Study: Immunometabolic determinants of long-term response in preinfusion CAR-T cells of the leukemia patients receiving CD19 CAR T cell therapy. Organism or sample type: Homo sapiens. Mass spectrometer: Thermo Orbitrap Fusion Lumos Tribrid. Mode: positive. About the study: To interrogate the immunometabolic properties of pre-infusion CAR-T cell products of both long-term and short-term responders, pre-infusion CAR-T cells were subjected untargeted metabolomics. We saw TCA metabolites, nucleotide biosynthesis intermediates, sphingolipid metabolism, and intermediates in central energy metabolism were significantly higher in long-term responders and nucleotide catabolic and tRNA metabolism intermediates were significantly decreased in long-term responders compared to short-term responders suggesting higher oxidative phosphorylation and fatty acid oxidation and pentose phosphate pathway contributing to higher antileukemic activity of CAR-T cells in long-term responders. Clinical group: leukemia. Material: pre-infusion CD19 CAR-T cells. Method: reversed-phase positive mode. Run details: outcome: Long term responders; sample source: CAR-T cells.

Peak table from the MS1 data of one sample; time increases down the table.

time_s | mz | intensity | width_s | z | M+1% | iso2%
477 | 186.9563 | 5.0e5 | 24 | - | - | -
477 | 151.0978 | 4.1e5 | 11 | - | - | -
477 | 165.1134 | 2.5e5 | 5 | - | - | -
477 | 136.0868 | 2.4e5 | 12 | - | - | -
477 | 122.9640 | 2.1e5 | 3 | - | - | -
477 | 167.1290 | 1.9e5 | 13 | - | - | -
477 | 154.9902 | 9.4e5 | 20 | - | - | -
477 | 286.2561 | 6.7e5 | 6 | 1 | 18 | -
477 | 197.1033 | 4.9e5 | 5 | - | - | -
477 | 125.0840 | 2.0e5 | 11 | - | - | -
477 | 167.0927 | 1.9e5 | 3 | - | - | -
478 | 123.0553 | 9.0e5 | 7 | - | - | -
478 | 530.2340 | 4.5e5 | 2 | 1 | 31 | -
478 | 202.1085 | 2.1e5 | 10 | - | - | -
478 | 131.1178 | 7.3e5 | 32 | - | - | -
478 | 163.0977 | 4.4e5 | 5 | - | - | -
478 | 128.9507 | 3.3e5 | 34 | - | - | -
478 | 138.1024 | 2.3e5 | 4 | - | - | -
478 | 142.0975 | 1.8e5 | 11 | - | - | -
479 | 111.0916 | 1.6e6 | 4 | 1 | 7 | -
479 | 128.1182 | 8.1e5 | 11 | - | - | -
479 | 153.1135 | 5.7e5 | 11 | - | - | -
479 | 113.1072 | 5.6e5 | 67 | - | - | -
479 | 128.0818 | 3.5e5 | 14 | - | - | -
479 | 137.9874 | 3.2e5 | 35 | - | - | -
479 | 155.1291 | 2.9e5 | 11 | - | - | -
479 | 178.2859 | 2.9e5 | 3 | - | - | -
479 | 130.0974 | 2.7e5 | 4 | - | - | -
479 | 109.0760 | 2.1e5 | 11 | - | - | -
479 | 150.1026 | 2.0e5 | 11 | - | - | -
479 | 140.1181 | 1.8e5 | 12 | - | - | -
480 | 111.0201 | 9.6e5 | 13 | - | - | -
480 | 123.0804 | 2.7e5 | 11 | - | - | -
480 | 130.1338 | 2.2e5 | 4 | - | - | -
480 | 187.1078 | 1.7e5 | 59 | - | - | -
481 | 131.1178 | 7.7e5 | 2 | 1 | 7 | -
482 | 139.9878 | 8.5e5 | 6 | - | - | -
482 | 169.9772 | 4.4e5 | 35 | - | - | -
482 | 124.0523 | 1.1e6 | 7 | - | - | -
482 | 123.0553 | 9.8e5 | 10 | - | - | -
